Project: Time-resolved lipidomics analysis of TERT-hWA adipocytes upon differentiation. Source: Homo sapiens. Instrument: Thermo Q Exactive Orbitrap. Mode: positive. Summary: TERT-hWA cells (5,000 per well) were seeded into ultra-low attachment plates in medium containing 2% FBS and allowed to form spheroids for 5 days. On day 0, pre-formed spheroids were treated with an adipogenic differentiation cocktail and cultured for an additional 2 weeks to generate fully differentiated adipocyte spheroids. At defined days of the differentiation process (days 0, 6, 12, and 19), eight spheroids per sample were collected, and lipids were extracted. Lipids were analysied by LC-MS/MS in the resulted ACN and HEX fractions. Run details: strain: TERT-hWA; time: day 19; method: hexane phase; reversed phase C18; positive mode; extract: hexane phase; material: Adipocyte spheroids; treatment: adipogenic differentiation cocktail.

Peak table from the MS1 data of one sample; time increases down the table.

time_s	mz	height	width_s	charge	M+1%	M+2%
439	510.356	2.7e5	27	1	33	-
439	300.896	1.4e5	626	-	-	-
439	447.380	1.2e5	40	-	-	-
439	447.373	1.1e5	27	-	-	-
439	492.443	9.6e4	40	-	-	-
439	469.295	8.9e4	40	1	35	-
439	492.435	8.5e4	38	-	-	-
439	276.879	5.9e4	589	-	-	-
439	910.714	5.6e4	22	-	-	-
439	492.464	5.2e4	24	-	-	-
439	447.306	4.7e4	32	-	-	-
439	344.105	4.7e4	357	-	-	-
439	348.825	4.4e4	513	-	-	-
439	887.638	4.2e4	19	-	-	-
439	505.401	3.4e4	35	-	-	-
439	608.416	3.4e4	13	-	-	-
439	492.454	3.3e4	24	-	-	-
439	839.638	2.5e4	24	-	-	-
439	280.248	2.4e4	22	-	-	-
441	366.373	2.2e5	11	-	-	-
441	694.460	1.9e5	11	-	-	-
441	931.643	1.4e5	24	1	69	24
441	289.180	8.5e4	35	-	-	-
441	376.379	5.9e4	40	-	-	-
441	272.945	4.3e4	591	-	-	-
441	349.237	4.1e4	38	-	-	-
441	572.848	3.6e4	273	-	-	-
441	747.481	3.6e4	30	-	-	-
441	286.202	3.3e4	282	-	-	-
441	283.973	3.3e4	51	-	-	-
441	302.233	2.9e4	139	-	-	-
441	284.207	2.9e4	16	-	-	-
441	428.839	2.8e4	48	-	-	-
444	534.416	6.9e4	35	-	-	-
444	537.317	4.8e4	35	-	-	-
444	498.828	4.1e4	22	-	-	-
444	563.822	4.0e4	303	-	-	-
444	257.100	3.6e4	180	-	-	-
444	330.264	3.2e4	159	-	-	-
444	338.254	2.8e4	16	-	-	-
444	274.165	2.7e4	48	-	-	-
447	616.437	1.3e5	11	-	-	-
447	469.365	7.3e4	27	-	-	-
447	280.097	3.7e4	45	-	-	-
447	280.176	3.6e4	188	-	-	-
447	552.789	3.3e4	83	-	-	-
450	444.405	1.2e5	35	1	38	-
450	400.828	6.9e4	839	-	-	-
450	484.801	3.2e4	371	-	-	-
450	324.275	3.1e4	43	-	-	-
452	472.437	1.7e5	30	1	33	-
452	427.379	8.7e4	30	-	-	-
452	334.223	3.5e4	279	-	-	-
452	256.851	3.1e4	97	-	-	-
452	371.885	2.8e4	22	-	-	-
452	287.155	2.7e4	83	-	-	-
455	295.212	3.7e4	279	-	-	-
458	649.402	1.9e5	8	-	-	-
458	521.440	1.3e5	40	-	-	-
458	893.686	4.7e4	16	-	-	-
458	724.507	4.0e4	16	-	-	-
458	295.227	3.7e4	271	-	-	-
458	439.872	3.4e4	88	-	-	-
458	436.858	3.1e4	271	-	-	-
458	432.281	2.4e4	110	-	-	-
460	929.685	2.5e5	16	1	68	23
460	307.191	1.5e5	16	-	-	-
460	504.861	5.3e4	325	-	-	-
460	636.577	3.8e4	11	-	-	-
460	362.217	2.1e4	16	-	-	-
460	629.371	2.1e4	24	-	-	-
463	943.700	3.8e4	19	-	-	-
463	305.252	3.2e4	19	-	-	-
463	436.400	2.9e4	21	-	-	-
463	266.139	2.5e4	27	-	-	-
466	716.230	1.1e5	11	-	-	-
466	562.484	6.6e4	29	-	-	-
466	873.624	3.3e4	19	-	-	-
466	482.856	2.8e4	40	-	-	-
466	528.771	2.6e4	32	-	-	-
466	392.796	2.6e4	21	-	-	-
468	426.367	1.1e5	43	-	-	-
468	463.319	6.2e4	45	-	-	-
471	448.436	6.1e4	21	-	-	-
471	375.067	3.0e4	177	-	-	-
471	307.857	2.7e4	116	-	-	-
476	640.835	2.7e4	67	-	-	-
479	648.195	6.0e4	21	1	56	-
479	294.228	2.7e4	27	-	-	-
482	592.552	5.0e4	13	-	-	-
484	516.427	2.7e5	21	1	32	-
484	722.492	2.1e5	13	1	53	-
484	521.382	1.9e5	21	1	30	-
484	544.458	1.7e5	24	1	34	-
484	537.356	7.7e4	21	-	-	-
484	878.284	6.3e4	11	-	-	-
484	879.285	5.7e4	11	-	-	-
487	278.269	2.3e4	92	-	-	-
487	507.860	2.3e4	62	-	-	-
487	406.785	2.2e4	32	-	-	-
487	398.890	2.2e4	35	-	-	-
490	393.340	1.2e5	24	-	-	-
490	462.147	6.8e4	29	-	-	-
490	476.383	6.3e4	32	-	-	-
490	445.335	5.0e4	13	-	-	-
490	405.335	5.0e4	32	-	-	-
490	428.411	2.5e4	19	-	-	-
490	288.956	2.4e4	19	-	-	-
492	490.393	2.3e5	19	1	29	-
492	467.317	2.2e5	19	1	28	-
492	497.361	1.7e5	35	1	35	-
492	654.248	9.2e4	19	1	63	42
492	483.292	5.1e4	16	-	-	-
492	284.207	2.7e4	13	-	-	-
495	313.162	2.6e4	51	-	-	-
495	371.102	2.5e4	16	-	-	-
495	698.792	2.3e4	27	-	-	-
498	475.379	1.6e5	35	-	-	-
498	269.075	5.5e4	435	-	-	-
498	513.337	4.3e4	29	-	-	-
500	346.880	2.4e4	49	-	-	-
503	576.467	1.8e5	19	1	36	-
503	569.364	8.3e4	16	-	-	-
503	696.476	3.9e4	14	-	-	-
503	585.357	3.8e4	13	-	-	-
503	316.249	2.7e4	113	-	-	-
503	258.981	2.4e4	24	-	-	-
505	569.386	1.1e5	19	1	42	-
505	724.508	1.0e5	19	-	-	-
505	564.430	7.0e4	19	-	-	-
505	592.462	5.7e4	13	-	-	-
505	679.450	4.8e4	19	1	52	-
505	358.332	3.4e4	95	-	-	-
505	280.097	2.9e4	118	-	-	-
505	419.349	2.5e4	27	-	-	-
505	304.176	2.4e4	22	-	-	-
508	304.212	2.4e4	49	-	-	-
508	280.249	2.3e4	27	-	-	-
514	548.526	6.0e4	19	-	-	-
516	394.405	7.8e4	11	-	-	-
516	404.411	4.3e4	22	-	-	-
519	1194.821	2.2e5	13	1	92	36
519	608.469	1.9e5	11	1	45	-
519	506.401	1.4e5	11	1	35	-
519	337.315	2.0e4	22	-	-	-
525	503.456	2.5e4	11	-	-	-
525	431.238	2.4e4	41	-	-	-
527	383.332	6.0e4	16	-	-	-
527	481.474	5.1e4	25	-	-	-
527	534.453	4.9e4	38	-	-	-
527	511.377	4.7e4	33	-	-	-
527	489.395	4.0e4	35	-	-	-
527	526.532	2.8e4	16	-	-	-
527	430.390	2.4e4	19	-	-	-
530	422.343	2.0e5	11	1	32	-
530	362.217	2.5e4	27	-	-	-
530	460.784	2.2e4	27	-	-	-
533	429.844	3.2e4	298	-	-	-
535	499.290	4.3e4	16	-	-	-
535	699.797	3.0e4	153	-	-	-
535	494.335	2.4e4	11	-	-	-
535	582.863	2.3e4	35	-	-	-
538	268.155	2.5e4	14	-	-	-
538	468.891	2.5e4	60	-	-	-
538	356.353	2.3e4	49	-	-	-
538	466.878	2.2e4	38	-	-	-
541	353.902	2.4e4	27	-	-	-
541	280.249	2.4e4	33	-	-	-
541	698.792	2.2e4	25	-	-	-
544	482.289	3.7e4	158	-	-	-
544	274.172	2.4e4	22	-	-	-
546	652.450	2.2e5	11	1	45	-
546	607.392	1.2e5	8	-	-	-
546	624.419	1.0e5	11	-	-	-
546	629.373	1.0e5	14	-	-	-
546	359.859	4.1e4	354	-	-	-
546	708.513	3.0e4	11	-	-	-
546	256.063	2.2e4	30	-	-	-
549	504.500	7.4e4	16	-	-	-
549	439.872	2.8e4	57	-	-	-
549	820.779	2.5e4	49	-	-	-
549	552.790	2.3e4	25	-	-	-
552	586.442	1.2e5	11	-	-	-
552	631.497	1.2e5	14	-	-	-
552	392.796	2.5e4	27	-	-	-
552	585.477	2.2e4	25	-	-	-
555	533.419	9.4e4	16	-	-	-
555	713.458	5.6e4	41	1	56	-
555	548.469	4.0e4	43	-	-	-
555	287.155	2.5e4	80	-	-	-
555	313.236	2.5e4	14	-	-	-
557	760.202	2.9e5	14	1	72	56
557	575.408	1.5e5	11	1	42	-
557	503.410	3.8e4	35	-	-	-
560	647.423	2.7e5	13	1	42	-
560	592.458	2.6e5	13	1	36	-
560	544.458	1.8e5	19	1	31	-
560	549.414	1.6e5	16	1	29	-
560	710.492	1.5e5	13	-	-	-
560	715.447	1.2e5	11	-	-	-
560	585.356	1.2e5	11	-	-	-
560	572.489	1.1e5	16	-	-	-
560	588.406	1.0e5	11	-	-	-
560	593.361	9.2e4	11	-	-	-
560	609.335	8.5e4	11	-	-	-
560	565.388	5.3e4	13	-	-	-
560	271.153	2.2e4	27	-	-	-
560	808.754	2.0e4	25	-	-	-
563	728.267	4.7e4	11	-	-	-
563	525.393	4.2e4	32	-	-	-
565	640.588	4.3e4	21	-	-	-
565	352.103	2.9e4	153	-	-	-
565	321.206	2.4e4	27	-	-	-
565	398.890	2.1e4	73	-	-	-
568	640.834	2.5e4	45	-	-	-
568	326.269	2.3e4	16	-	-	-
571	284.994	2.4e4	32	-	-	-
573	406.330	3.3e4	191	-	-	-
573	431.238	2.8e4	53	-	-	-
573	322.295	2.4e4	24	-	-	-
573	565.819	2.4e4	57	-	-	-
576	433.366	4.9e4	37	-	-	-
576	348.991	4.1e4	180	-	-	-
576	360.851	3.0e4	32	-	-	-
576	767.785	2.2e4	21	-	-	-
576	436.401	2.1e4	34	-	-	-
579	507.860	2.6e4	24	-	-	-
579	964.787	2.1e4	13	-	-	-
581	299.147	3.7e4	287	-	-	-
581	270.978	3.3e4	182	-	-	-
581	306.852	2.5e4	16	-	-	-
581	268.155	2.4e4	21	-	-	-
581	327.142	2.3e4	16	-	-	-
581	310.201	2.2e4	19	-	-	-
584	335.221	3.5e4	188	-	-	-
584	274.172	2.9e4	32	-	-	-
584	335.175	2.7e4	105	-	-	-
587	539.408	1.7e5	37	1	40	-
587	517.426	1.6e5	37	1	36	-
587	399.179	3.3e4	169	-	-	-
587	432.282	3.1e4	45	-	-	-
589	562.484	1.3e5	37	1	42	-
589	385.347	5.6e4	13	-	-	-
589	555.382	5.3e4	35	-	-	-
589	288.254	2.6e4	37	-	-	-
589	320.244	2.2e4	64	-	-	-
592	255.059	2.5e5	290	-	-	-
592	257.190	4.4e4	398	-	-	-
592	381.341	2.7e4	127	-	-	-
592	563.371	2.6e4	53	-	-	-
592	361.856	2.3e4	29	-	-	-
595	460.473	6.8e4	19	-	-	-
595	624.521	5.2e4	13	-	-	-
595	439.872	3.0e4	67	-	-	-
595	497.831	3.0e4	153	-	-	-
595	278.269	2.6e4	56	-	-	-
595	265.143	2.2e4	40	-	-	-
597	596.490	8.3e4	19	-	-	-
597	601.444	6.8e4	21	-	-	-
597	647.424	6.5e4	24	1	58	-
597	703.548	3.6e4	29	-	-	-
597	698.594	3.2e4	29	-	-	-
597	580.495	2.9e4	11	-	-	-
597	447.381	2.6e4	27	-	-	-
597	480.159	2.6e4	27	-	-	-
597	301.162	2.4e4	32	-	-	-
597	329.158	2.4e4	19	-	-	-
597	320.207	2.1e4	19	-	-	-
600	514.309	2.5e5	13	1	30	-
600	692.481	1.1e5	16	1	43	-
600	542.515	3.7e4	35	-	-	-
600	310.913	3.6e4	273	-	-	-
600	820.779	3.1e4	56	-	-	-
600	284.222	2.3e4	59	-	-	-
600	350.218	2.1e4	27	-	-	-
603	999.291	2.2e5	11	1	83	58
603	998.291	2.1e5	11	-	-	-
603	742.763	3.1e4	201	-	-	-
603	479.395	2.5e4	32	-	-	-
603	304.212	2.4e4	48	-	-	-
603	964.786	2.3e4	27	-	-	-
605	305.252	3.0e4	132	-	-	-
605	452.337	2.8e4	48	-	-	-
605	362.217	2.4e4	19	-	-	-
608	569.399	7.7e4	32	-	-	-
608	265.217	4.8e4	336	-	-	-
608	808.552	3.3e4	11	-	-	-
608	313.236	2.7e4	48	-	-	-
608	845.800	2.5e4	24	-	-	-
608	307.857	2.4e4	32	-	-	-
611	554.563	2.3e5	16	1	37	-
611	531.487	2.1e5	16	1	40	-
611	271.033	7.4e4	188	-	-	-
611	519.440	5.2e4	43	-	-	-
611	672.778	4.4e4	290	-	-	-
611	520.439	3.0e4	43	-	-	-
613	335.126	2.9e5	292	-	-	-
613	571.379	1.7e5	13	1	49	-
613	616.437	1.3e5	13	-	-	-
613	267.158	3.8e4	290	-	-	-
613	283.151	3.3e4	177	-	-	-
613	257.100	2.9e4	19	-	-	-
613	285.131	2.9e4	126	-	-	-
613	278.132	2.1e4	32	-	-	-
616	429.262	3.7e4	169	-	-	-
616	570.403	2.5e4	19	-	-	-
619	658.520	2.2e5	11	1	52	-
619	736.610	6.0e4	16	1	52	-
619	363.930	4.4e4	292	-	-	-
619	546.344	4.1e4	191	-	-	-
619	560.423	3.9e4	61	-	-	-
619	337.235	3.2e4	156	-	-	-
619	281.165	2.8e4	137	-	-	-
619	504.500	2.7e4	11	-	-	-
619	295.152	2.3e4	21	-	-	-
619	629.370	2.3e4	19	-	-	-
621	576.500	2.3e5	32	1	39	-
621	518.458	8.2e4	19	-	-	-
621	514.484	4.2e4	29	-	-	-
621	562.541	4.2e4	16	-	-	-
621	349.061	3.9e4	169	-	-	-
621	352.248	3.8e4	174	-	-	-
621	269.175	3.3e4	231	-	-	-
621	319.225	3.3e4	172	-	-	-
621	316.249	2.8e4	42	-	-	-
621	385.154	2.7e4	40	-	-	-
621	492.885	2.7e4	67	-	-	-
624	497.398	1.5e5	13	1	44	-
624	492.443	1.3e5	11	1	32	-
624	490.427	1.1e5	16	1	39	-
624	696.578	8.0e4	11	-	-	-
624	701.534	7.0e4	11	-	-	-
624	702.537	5.7e4	53	-	-	-
624	428.199	4.4e4	287	-	-	-
624	271.116	4.1e4	363	-	-	-
624	293.173	3.8e4	300	-	-	-
624	380.280	3.4e4	180	-	-	-
627	834.221	1.8e5	13	1	78	68
627	267.121	3.7e4	158	-	-	-
627	777.814	3.5e4	121	-	-	-
627	251.164	3.4e4	185	-	-	-
627	329.158	2.6e4	19	-	-	-
627	294.264	2.5e4	53	-	-	-
629	383.205	2.4e5	290	1	20	-
629	533.455	7.3e4	16	-	-	-
629	336.129	6.7e4	172	-	-	-
629	528.499	4.9e4	49	-	-	-
629	556.530	4.0e4	16	-	-	-
629	545.458	3.8e4	35	-	-	-
632	774.253	2.1e5	11	-	-	-
632	311.257	1.6e5	13	-	-	-
632	547.472	9.8e4	19	-	-	-
632	476.906	3.6e4	185	-	-	-
632	421.889	3.3e4	140	-	-	-
632	256.851	2.9e4	45	-	-	-
632	253.142	2.7e4	124	-	-	-
635	285.243	4.4e4	83	-	-	-
635	377.327	4.4e4	236	-	-	-
635	259.206	3.8e4	41	-	-	-
635	434.781	3.6e4	113	-	-	-
635	283.973	3.5e4	183	-	-	-
635	408.333	2.9e4	21	-	-	-
637	750.524	2.9e5	19	-	-	-
637	708.563	2.5e5	16	1	65	-
637	796.564	1.7e5	19	-	-	-
637	721.508	1.7e5	21	-	-	-
637	708.594	1.2e5	16	-	-	-
637	777.569	1.2e5	16	-	-	-
637	796.527	1.0e5	19	1	70	-
637	708.428	9.6e4	16	-	-	-
637	749.539	8.5e4	13	-	-	-
637	963.587	8.2e4	16	-	-	-
637	889.396	8.0e4	11	-	-	-
637	332.331	6.7e4	27	-	-	-
637	780.635	6.2e4	21	-	-	-
637	740.765	6.0e4	142	-	-	-
637	975.814	5.5e4	13	-	-	-
637	606.788	5.1e4	454	-	-	-
637	400.903	5.1e4	209	-	-	-
640	607.390	2.7e5	11	-	-	-
640	745.492	2.5e5	16	1	53	-
640	821.411	1.8e5	13	1	71	-
640	743.392	1.7e5	13	-	-	-
640	784.526	1.6e5	16	-	-	-
640	957.383	7.4e4	11	-	-	-
640	670.410	7.2e4	13	-	-	-
640	707.493	6.4e4	16	-	-	-
640	997.570	6.4e4	13	-	-	-
640	541.451	6.1e4	164	-	-	-
640	495.835	5.9e4	368	-	-	-
640	763.553	5.9e4	22	-	-	-
640	494.831	5.7e4	459	-	-	-
640	607.368	5.6e4	16	-	-	-
640	1159.842	5.3e4	16	-	-	-
640	762.821	4.7e4	277	-	-	-
640	271.227	4.4e4	193	-	-	-
640	286.274	4.3e4	177	-	-	-
640	631.810	3.5e4	252	-	-	-
640	283.176	3.3e4	303	-	-	-
643	1075.713	2.1e5	21	1	62	-
